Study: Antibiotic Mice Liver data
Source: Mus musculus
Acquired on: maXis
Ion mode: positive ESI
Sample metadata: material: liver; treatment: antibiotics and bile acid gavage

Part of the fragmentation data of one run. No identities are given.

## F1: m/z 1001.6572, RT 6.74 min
184.0721 [63] 185.0770 [4] 480.3042 [2] 504.3452 [3] 520.3378 [2] 522.3549 [100] 523.3571 [32] 524.3589 [4]

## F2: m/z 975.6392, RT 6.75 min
104.0933 [3] 104.1082 [3] 184.0728 [17] 185.0777 [3] 478.3403 [2] 479.2743 [2] 479.3344 [2] 496.3396 [100] 497.3445 [22] 498.3401 [8] 522.3599 [5] 523.3531 [2]

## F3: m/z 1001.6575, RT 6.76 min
104.1037 [5] 159.0923 [7] 171.1026 [3] 184.0741 [100] 185.0807 [8] 186.0738 [5] 201.1142 [3] 208.0944 [3] 288.1050 [3] 311.2252 [3] 339.2817 [5] 417.1813 [3] 446.1978 [3] 460.2597 [3] 480.2399 [3] 496.3384 [6] 504.3401 [4] 518.3155 [6] 520.3347 [6] 521.3320 [3] 522.3577 [91] 523.3636 [23] 524.3331 [3] 544.2906 [3] 544.3511 [4] 545.0611 [3] 639.3331 [3] 754.3322 [3]

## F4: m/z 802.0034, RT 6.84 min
104.1056 [100] 184.0737 [60] 314.0656 [6] 485.2633 [14] 504.3264 [7] 505.3347 [6] 522.3535 [30] 544.3383 [54] 545.3442 [18] 802.0064 [8]

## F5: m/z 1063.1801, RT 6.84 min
104.1082 [30] 105.1050 [5] 184.0787 [10] 522.3528 [53] 523.3660 [11] 524.3723 [8] 528.3482 [7] 544.3383 [100] 545.3367 [28] 1043.7119 [7] 1063.1919 [11]

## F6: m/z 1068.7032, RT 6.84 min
104.1062 [47] 105.1095 [3] 184.0743 [10] 485.2621 [6] 486.2781 [3] 504.3407 [2] 522.3509 [51] 523.3554 [16] 524.3583 [3] 536.3781 [3] 544.3366 [100] 545.3373 [27] 546.2911 [3] 546.3526 [15] 547.3477 [4] 625.4486 [3] 1065.6841 [16] 1066.6827 [15] 1068.7047 [4]

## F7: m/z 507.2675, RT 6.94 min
86.0946 [5] 95.0850 [5] 104.1089 [20] 125.0011 [10] 135.1167 [7] 176.9908 [6] 184.0721 [100] 195.0047 [10] 232.0427 [5] 258.1049 [6] 291.2706 [4] 313.2703 [13] 327.2924 [8] 339.2113 [4] 386.9173 [4] 391.9684 [4] 413.8659 [4] 415.2245 [5] 492.3711 [6]

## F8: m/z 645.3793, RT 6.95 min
106.0672 [4] 110.0580 [3] 122.0607 [8] 123.0574 [3] 134.0547 [3] 140.0738 [9] 152.0696 [24] 170.0629 [3] 170.0839 [3] 184.0718 [3] 188.0916 [48] 189.0962 [9] 206.0984 [10] 207.1070 [4] 220.0372 [12] 221.0388 [3] 268.0544 [4] 294.0724 [10] 304.0774 [3] 341.3023 [100] 342.3081 [17] 343.3105 [4] 542.3215 [15] 543.3275 [4] 560.2828 [3] 560.3314 [17] 561.3372 [10] 608.3596 [3]

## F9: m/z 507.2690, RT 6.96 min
104.1055 [11] 120.0956 [4] 151.1464 [4] 165.0924 [4] 184.0725 [100] 194.9988 [12] 202.1710 [3] 314.2841 [4] 316.9672 [4] 334.3141 [4] 415.2199 [4]

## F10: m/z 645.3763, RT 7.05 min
103.0445 [5] 110.0602 [6] 122.0605 [10] 134.0642 [5] 140.0630 [5] 141.0723 [6] 152.0571 [5] 170.0832 [8] 188.0616 [8] 188.0906 [30] 189.0918 [11] 206.1019 [11] 220.0336 [14] 221.1508 [7] 267.2658 [6] 283.0230 [5] 294.0800 [5] 339.2951 [8] 341.3044 [100] 342.3069 [18] 461.1826 [6] 542.3345 [13] 560.3237 [23] 561.3361 [7]

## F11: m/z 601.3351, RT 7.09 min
85.1045 [5] 95.0839 [4] 109.0996 [3] 112.1212 [3] 123.0988 [4] 149.1431 [3] 155.0098 [35] 157.1558 [4] 173.0243 [10] 184.0706 [16] 216.9437 [4] 261.0336 [6] 267.2652 [6] 285.2867 [7] 335.0776 [4] 336.0770 [4] 341.2161 [4] 341.2496 [6] 341.3053 [100] 342.3078 [23] 354.9509 [4] 490.8482 [4]

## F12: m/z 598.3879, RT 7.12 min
98.9853 [13] 109.1056 [4] 127.0381 [4] 155.0114 [14] 161.1114 [3] 173.0167 [5] 184.0721 [15] 190.0952 [3] 192.9231 [3] 232.9366 [3] 261.0351 [6] 267.2654 [10] 272.1627 [3] 297.3022 [2] 299.9978 [2] 335.0750 [8] 341.2371 [3] 341.3048 [100] 342.3103 [4] 367.2246 [3] 421.2639 [2] 429.3169 [2]

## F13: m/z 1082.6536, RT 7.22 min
104.1110 [5] 184.0779 [12] 341.3021 [28] 407.8059 [5] 464.3129 [18] 482.3233 [100] 483.2839 [6] 483.3283 [28] 504.3097 [5]

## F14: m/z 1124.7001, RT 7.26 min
88.0316 [5] 184.0728 [84] 506.3647 [6] 508.3014 [7] 522.3471 [6] 522.3769 [6] 524.3722 [100] 525.3325 [5] 525.3715 [41] 526.3240 [5] 526.3838 [6] 546.3528 [11]

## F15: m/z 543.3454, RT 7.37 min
86.0963 [3] 104.0848 [3] 104.1064 [85] 146.9824 [8] 184.0728 [14] 341.3131 [10] 342.3125 [2] 487.1534 [3] 487.2792 [100] 488.2797 [2] 506.3557 [10] 543.3475 [2]

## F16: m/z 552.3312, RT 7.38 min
86.0981 [5] 104.1057 [27] 105.1079 [5] 184.0741 [100] 185.0778 [4] 222.0913 [4] 240.0971 [4] 243.9725 [3] 258.0021 [4] 268.9472 [3] 281.9458 [3] 282.0005 [10] 283.9963 [6] 300.0168 [6] 314.0318 [11] 318.0251 [3] 337.9900 [3] 447.2992 [4] 506.3635 [10] 507.3596 [7] 508.3643 [3] 522.2662 [6] 524.2498 [7] 524.2955 [4] 524.3698 [22] 525.2653 [4] 525.3741 [15] 526.2691 [4]

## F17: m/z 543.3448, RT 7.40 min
104.0724 [2] 104.1069 [79] 105.1086 [2] 146.9830 [3] 184.0719 [29] 239.9056 [3] 240.1022 [4] 341.3070 [9] 428.2395 [2] 487.2164 [9] 487.2778 [100] 488.2921 [4] 506.2892 [4] 506.3544 [9] 524.3654 [2]

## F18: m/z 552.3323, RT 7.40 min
65.0938 [4] 104.1063 [27] 105.1051 [5] 116.0697 [7] 184.0720 [100] 240.0862 [5] 272.0008 [5] 282.0073 [9] 300.0116 [8] 311.0385 [5] 314.0197 [4] 316.0368 [5] 326.0694 [4] 341.3069 [6] 367.3094 [5] 506.3422 [7] 506.3764 [10] 507.3757 [5] 524.2720 [6] 524.3627 [23]

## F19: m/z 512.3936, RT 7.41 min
86.0995 [4] 102.0932 [25] 123.1162 [16] 128.1101 [6] 171.1135 [4] 184.0751 [9] 198.9671 [4] 254.2530 [4] 255.2324 [76] 256.2368 [18] 312.2890 [100] 313.2903 [31] 317.1751 [4] 339.3060 [5] 449.2336 [4] 512.3947 [10]

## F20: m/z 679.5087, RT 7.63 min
129.0464 [7] 184.0704 [31] 213.0765 [6] 351.2498 [100] 352.2567 [21] 353.2553 [9] 547.3929 [7]

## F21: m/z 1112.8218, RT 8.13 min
184.0696 [3] 579.5369 [2] 601.5076 [4] 725.5007 [8] 727.5005 [3] 780.5737 [2] 781.6121 [2] 781.6534 [3] 782.5811 [3] 784.4304 [4] 784.5836 [100] 785.5859 [48] 786.5886 [14] 787.5973 [3]

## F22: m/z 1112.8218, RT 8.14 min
146.9747 [3] 220.0316 [3] 231.1084 [3] 601.4957 [4] 725.5152 [5] 779.5343 [5] 782.5751 [7] 784.5845 [100] 785.5894 [39] 786.5944 [11]

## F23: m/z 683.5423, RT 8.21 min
168.0744 [4] 184.0723 [5] 280.0685 [5] 325.1129 [4] 327.2278 [13] 343.1977 [5] 351.2167 [6] 351.2583 [7] 353.2676 [43] 354.2590 [4] 379.2816 [100] 380.1157 [5] 380.2862 [14]

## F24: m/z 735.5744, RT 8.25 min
135.0956 [6] 183.8797 [4] 184.0730 [100] 185.0621 [5] 185.0807 [9] 198.2326 [5] 340.2914 [5] 341.2767 [7] 361.1506 [4] 361.2087 [4] 379.2803 [87] 380.2839 [23] 381.2974 [8] 413.2109 [5] 551.5064 [4]

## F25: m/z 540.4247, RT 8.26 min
84.0709 [3] 102.0905 [22] 110.1008 [4] 123.1187 [20] 163.0135 [4] 283.2607 [45] 284.2684 [12] 284.3091 [6] 340.3210 [100] 341.3218 [24] 352.1679 [4] 540.4260 [7]

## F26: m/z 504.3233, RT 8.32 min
109.0991 [6] 113.0433 [5] 183.9546 [6] 186.9508 [5] 263.0476 [24] 319.1101 [47] 320.1078 [8] 321.1068 [8] 375.1706 [100] 376.1728 [31] 431.2307 [18] 432.2274 [6] 447.2788 [6] 487.2810 [5]

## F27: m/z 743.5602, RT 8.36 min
107.0821 [6] 109.0984 [12] 158.9904 [5] 161.1330 [7] 176.0800 [5] 179.1780 [6] 184.0443 [8] 184.0726 [100] 204.0814 [5] 227.0095 [5] 240.0647 [6] 253.0442 [5] 339.3055 [6] 367.1949 [5] 387.1857 [6] 415.1926 [5] 440.2627 [5] 601.5212 [26] 602.5274 [14] 743.5612 [55]

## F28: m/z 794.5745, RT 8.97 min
121.0957 [3] 124.9977 [6] 131.0874 [4] 146.9779 [4] 147.1113 [3] 149.1312 [3] 153.1306 [4] 159.1146 [4] 184.0734 [100] 185.0775 [16] 186.0802 [13] 197.0222 [3] 282.2819 [3] 285.1312 [3] 363.2885 [3] 605.5690 [3] 649.5290 [3] 650.4817 [3] 650.5375 [3] 651.5488 [4] 791.6276 [4]

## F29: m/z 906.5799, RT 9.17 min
104.1055 [11] 184.0766 [12] 265.9837 [11] 266.9900 [12] 267.2081 [7] 267.2571 [7] 268.0022 [34] 268.0525 [6] 268.9947 [7] 279.9671 [6] 283.0179 [10] 283.9984 [95] 285.0012 [14] 303.9855 [7] 305.9791 [100] 306.9865 [7] 307.9840 [10] 322.0135 [11] 341.3015 [7] 342.3066 [6] 529.2491 [7] 599.4188 [6] 600.5091 [9] 604.5308 [9] 606.5190 [7] 627.5267 [17] 629.5341 [15] 904.4781 [25]

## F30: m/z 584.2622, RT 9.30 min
210.0931 [2] 211.0871 [6] 224.1072 [2] 227.1203 [4] 228.1239 [3] 269.1055 [6] 271.1032 [5] 271.1357 [3] 284.1070 [2] 285.1185 [2] 286.0925 [3] 286.1306 [36] 287.1382 [7] 299.1386 [100] 300.1396 [18] 301.1549 [3] 584.2625 [3]
